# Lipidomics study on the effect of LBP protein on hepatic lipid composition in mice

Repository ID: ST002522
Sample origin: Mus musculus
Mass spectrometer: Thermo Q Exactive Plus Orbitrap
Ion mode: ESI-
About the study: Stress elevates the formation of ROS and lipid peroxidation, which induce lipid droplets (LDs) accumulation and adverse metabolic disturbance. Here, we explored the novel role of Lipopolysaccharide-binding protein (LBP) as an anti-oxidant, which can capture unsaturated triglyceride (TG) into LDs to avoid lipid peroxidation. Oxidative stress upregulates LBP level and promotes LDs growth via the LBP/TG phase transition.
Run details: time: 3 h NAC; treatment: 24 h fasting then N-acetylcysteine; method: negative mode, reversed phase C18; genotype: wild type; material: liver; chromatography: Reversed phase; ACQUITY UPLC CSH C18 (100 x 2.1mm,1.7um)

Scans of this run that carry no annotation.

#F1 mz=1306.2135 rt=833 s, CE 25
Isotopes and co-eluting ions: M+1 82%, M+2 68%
110.945; 34 / 157.829; 29 / 301.216; 100 / 462.782; 34 / 670.597; 50 / 761.693; 31 / 771.074; 33

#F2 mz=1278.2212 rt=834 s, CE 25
142.136; 53 / 299.045; 49 / 420.732; 48 / 661.608; 100 / 960.829; 51

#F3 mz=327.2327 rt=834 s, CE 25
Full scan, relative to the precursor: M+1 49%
146.938; 57 / 229.197; 52 / 280.243; 32 / 283.242; 100 / 301.213; 86 / 305.903; 32

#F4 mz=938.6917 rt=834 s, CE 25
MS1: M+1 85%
93.030; 4 / 112.985; 100 / 114.948; 4 / 133.851; 4 / 357.776; 5 / 607.621; 4

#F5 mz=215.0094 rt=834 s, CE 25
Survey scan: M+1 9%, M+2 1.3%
214.961; 1 / 214.970; 1 / 215.009; 100 / 215.048; 1 / 215.059; 1 / 215.128; 1

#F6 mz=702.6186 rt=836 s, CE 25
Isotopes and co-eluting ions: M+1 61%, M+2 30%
77.619; 46 / 86.169; 51 / 124.580; 49 / 198.736; 57 / 221.609; 48 / 301.208; 100

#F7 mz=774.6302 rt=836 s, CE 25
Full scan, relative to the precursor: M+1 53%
90.904; 6 / 96.033; 5 / 96.959; 18 / 112.984; 42 / 131.014; 5 / 139.006; 100 / 163.095; 6 / 342.980; 7 / 588.198; 6 / 638.719; 6

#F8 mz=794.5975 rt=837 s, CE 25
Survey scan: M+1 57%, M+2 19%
99.925; 3 / 100.933; 9 / 115.920; 100 / 116.928; 2 / 158.975; 79

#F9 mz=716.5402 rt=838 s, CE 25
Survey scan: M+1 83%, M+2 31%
78.918; 12 / 80.916; 100 / 301.218; 10 / 429.931; 3

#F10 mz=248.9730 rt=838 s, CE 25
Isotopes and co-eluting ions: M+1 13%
112.985; 8 / 154.973; 2 / 248.973; 100

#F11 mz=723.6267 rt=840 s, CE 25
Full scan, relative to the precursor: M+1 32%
83.953; 11 / 87.008; 51 / 115.919; 54 / 152.995; 21 / 178.062; 13 / 226.753; 10 / 283.264; 43 / 303.229; 13 / 306.211; 11 / 360.177; 11 / 383.191; 22 / 439.215; 100 / 455.159; 10 / 531.927; 10

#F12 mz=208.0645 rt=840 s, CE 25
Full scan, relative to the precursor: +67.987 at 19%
105.860; 1 / 208.064; 100

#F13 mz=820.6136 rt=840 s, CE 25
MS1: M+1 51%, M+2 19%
99.925; 14 / 105.972; 14 / 115.920; 100 / 145.831; 17 / 158.975; 73 / 301.239; 39 / 421.838; 15 / 463.848; 14 / 517.549; 18 / 551.073; 15

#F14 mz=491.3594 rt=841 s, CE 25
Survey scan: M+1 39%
115.038; 91 / 226.886; 93 / 328.629; 100

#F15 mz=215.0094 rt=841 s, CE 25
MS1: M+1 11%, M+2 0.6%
214.960; 1 / 215.009; 100 / 215.048; 1 / 215.057; 1 / 215.128; 1

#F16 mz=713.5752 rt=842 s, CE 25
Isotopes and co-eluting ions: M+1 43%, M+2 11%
181.060; 7 / 267.231; 7 / 283.264; 100 / 301.214; 17 / 667.645; 77

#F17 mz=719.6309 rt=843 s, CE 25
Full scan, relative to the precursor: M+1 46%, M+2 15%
83.024; 30 / 84.008; 100 / 116.996; 26 / 183.901; 31 / 216.777; 28 / 228.899; 46 / 287.255; 31 / 301.215; 43 / 634.617; 41

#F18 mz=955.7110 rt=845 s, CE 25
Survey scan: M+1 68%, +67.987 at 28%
91.928; 5 / 104.962; 5 / 112.985; 100 / 124.856; 6 / 281.251; 6 / 827.710; 27 / 925.279; 6

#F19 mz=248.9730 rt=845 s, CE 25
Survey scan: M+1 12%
112.985; 10 / 152.977; 1 / 154.973; 3 / 248.973; 100

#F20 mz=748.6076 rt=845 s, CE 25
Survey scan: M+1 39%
112.985; 100 / 301.234; 8 / 492.131; 3 / 688.552; 6

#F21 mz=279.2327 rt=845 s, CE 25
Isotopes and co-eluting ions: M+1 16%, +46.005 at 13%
279.127; 4 / 279.162; 8 / 279.204; 2 / 279.233; 100

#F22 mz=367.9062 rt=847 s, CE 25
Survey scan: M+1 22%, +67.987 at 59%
112.985; 11 / 187.941; 66 / 219.060; 8 / 231.931; 100 / 301.221; 25

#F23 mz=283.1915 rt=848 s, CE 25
82.086; 9 / 87.899; 8 / 168.053; 9 / 221.187; 10 / 225.937; 9 / 239.200; 12 / 240.990; 8 / 265.180; 16 / 283.195; 100

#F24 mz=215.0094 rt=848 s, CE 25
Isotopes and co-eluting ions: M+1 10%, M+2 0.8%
214.970; 1 / 215.009; 100 / 215.048; 1 / 215.058; 1 / 215.128; 1

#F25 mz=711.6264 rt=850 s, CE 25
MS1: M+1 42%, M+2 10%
273.089; 27 / 301.236; 64 / 349.911; 27 / 442.844; 31 / 665.630; 30 / 695.821; 35 / 711.632; 100

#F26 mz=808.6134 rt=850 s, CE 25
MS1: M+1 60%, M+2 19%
99.925; 4 / 100.933; 9 / 115.920; 100 / 158.975; 78 / 301.239; 2

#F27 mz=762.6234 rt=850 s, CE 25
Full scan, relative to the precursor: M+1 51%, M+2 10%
112.984; 100 / 126.904; 2 / 255.233; 10 / 283.243; 4 / 327.233; 11 / 452.277; 3

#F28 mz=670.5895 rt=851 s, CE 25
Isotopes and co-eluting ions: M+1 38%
110.951; 38 / 279.151; 37 / 301.222; 100 / 624.693; 38

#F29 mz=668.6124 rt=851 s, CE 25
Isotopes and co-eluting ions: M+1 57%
84.605; 72 / 97.701; 79 / 177.272; 78 / 180.414; 80 / 210.348; 82 / 224.655; 80 / 337.768; 77 / 505.245; 82 / 658.207; 100

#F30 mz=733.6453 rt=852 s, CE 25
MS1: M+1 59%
83.024; 23 / 84.008; 100 / 94.081; 10 / 271.225; 12 / 301.204; 34 / 301.245; 28 / 349.665; 12 / 648.625; 35

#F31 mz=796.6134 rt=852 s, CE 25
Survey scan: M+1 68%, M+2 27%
99.924; 4 / 100.933; 9 / 110.938; 4 / 115.920; 100 / 158.975; 90 / 171.096; 3 / 231.286; 4 / 573.376; 4 / 719.326; 5 / 774.007; 4

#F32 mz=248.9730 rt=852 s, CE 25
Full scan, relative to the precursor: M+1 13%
112.985; 8 / 154.973; 2 / 248.973; 100

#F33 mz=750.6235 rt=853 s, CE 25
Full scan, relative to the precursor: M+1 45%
110.941; 2 / 112.984; 100 / 144.902; 2 / 151.130; 2 / 168.050; 3 / 197.225; 2 / 234.060; 2 / 749.070; 2

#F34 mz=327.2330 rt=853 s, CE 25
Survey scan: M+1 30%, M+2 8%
75.007; 70 / 86.966; 30 / 116.026; 30 / 168.054; 41 / 255.916; 31 / 283.243; 87 / 301.200; 53 / 301.235; 100

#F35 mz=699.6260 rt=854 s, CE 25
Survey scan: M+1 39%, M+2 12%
293.289; 41 / 301.230; 100 / 315.181; 36 / 436.767; 39 / 544.323; 37 / 653.632; 44

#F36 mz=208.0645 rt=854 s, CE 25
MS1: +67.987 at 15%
164.070; 2 / 164.107; 6 / 176.857; 2 / 208.064; 100

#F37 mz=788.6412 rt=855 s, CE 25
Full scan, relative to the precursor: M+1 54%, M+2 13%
75.090; 5 / 109.899; 5 / 112.985; 100 / 139.006; 12 / 152.995; 7 / 168.061; 6 / 281.249; 13 / 283.267; 11 / 301.229; 12 / 327.234; 13 / 358.650; 4 / 419.258; 8 / 701.509; 16

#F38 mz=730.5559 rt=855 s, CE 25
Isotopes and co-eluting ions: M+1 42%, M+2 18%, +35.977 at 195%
80.916; 100 / 90.070; 11 / 110.948; 12 / 192.832; 11 / 201.029; 11 / 306.183; 11 / 578.013; 11 / 627.631; 12 / 643.640; 12

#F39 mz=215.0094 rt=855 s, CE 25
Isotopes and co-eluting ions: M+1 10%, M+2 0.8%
214.960; 1 / 215.009; 100 / 215.048; 1 / 215.058; 1 / 215.128; 1

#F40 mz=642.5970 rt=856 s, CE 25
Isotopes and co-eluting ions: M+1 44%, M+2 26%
76.012; 67 / 301.231; 100 / 423.288; 87 / 621.009; 89

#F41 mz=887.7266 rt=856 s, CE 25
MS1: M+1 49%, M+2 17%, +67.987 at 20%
98.048; 4 / 148.959; 4 / 168.041; 8 / 231.095; 4 / 335.797; 5 / 468.429; 4 / 827.701; 100

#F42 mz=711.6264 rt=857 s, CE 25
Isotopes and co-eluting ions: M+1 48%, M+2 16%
135.533; 100 / 167.896; 81 / 240.591; 83 / 534.486; 84

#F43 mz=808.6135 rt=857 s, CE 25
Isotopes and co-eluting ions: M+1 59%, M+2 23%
99.925; 2 / 100.932; 9 / 115.920; 100 / 126.904; 2 / 158.975; 83 / 301.223; 4

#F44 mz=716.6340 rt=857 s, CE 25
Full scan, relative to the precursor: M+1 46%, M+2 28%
110.947; 48 / 112.984; 59 / 139.987; 49 / 144.905; 60 / 276.853; 54 / 281.248; 100 / 347.105; 52 / 387.326; 75

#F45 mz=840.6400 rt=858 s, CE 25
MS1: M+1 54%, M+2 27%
77.090; 10 / 115.919; 100 / 158.975; 99 / 173.078; 9 / 519.228; 11 / 791.668; 10

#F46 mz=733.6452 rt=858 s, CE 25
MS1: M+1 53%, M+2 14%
82.953; 14 / 83.024; 24 / 84.008; 100 / 112.127; 5 / 168.039; 5 / 230.096; 9 / 392.387; 8 / 481.661; 6 / 637.349; 6 / 648.629; 36

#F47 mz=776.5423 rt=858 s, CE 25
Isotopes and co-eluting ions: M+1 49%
110.939; 2 / 126.904; 100 / 301.214; 5 / 395.441; 2 / 719.394; 2

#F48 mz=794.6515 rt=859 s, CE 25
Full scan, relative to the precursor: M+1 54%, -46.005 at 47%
86.950; 9 / 103.918; 12 / 112.985; 100 / 113.057; 10 / 115.920; 20 / 144.991; 84 / 145.086; 18 / 162.892; 13 / 283.264; 16 / 301.226; 33 / 510.319; 13 / 748.555; 34 / 776.506; 20

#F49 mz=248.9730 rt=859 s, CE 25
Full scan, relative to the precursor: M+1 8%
112.985; 8 / 248.973; 100

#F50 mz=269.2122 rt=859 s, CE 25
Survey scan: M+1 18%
225.222; 6 / 269.212; 100

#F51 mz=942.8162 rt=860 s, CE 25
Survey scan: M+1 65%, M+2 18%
197.168; 6 / 220.147; 6 / 221.154; 66 / 236.105; 100 / 279.233; 8 / 293.177; 97 / 301.209; 11 / 501.085; 5 / 530.404; 5 / 530.720; 5 / 882.701; 7
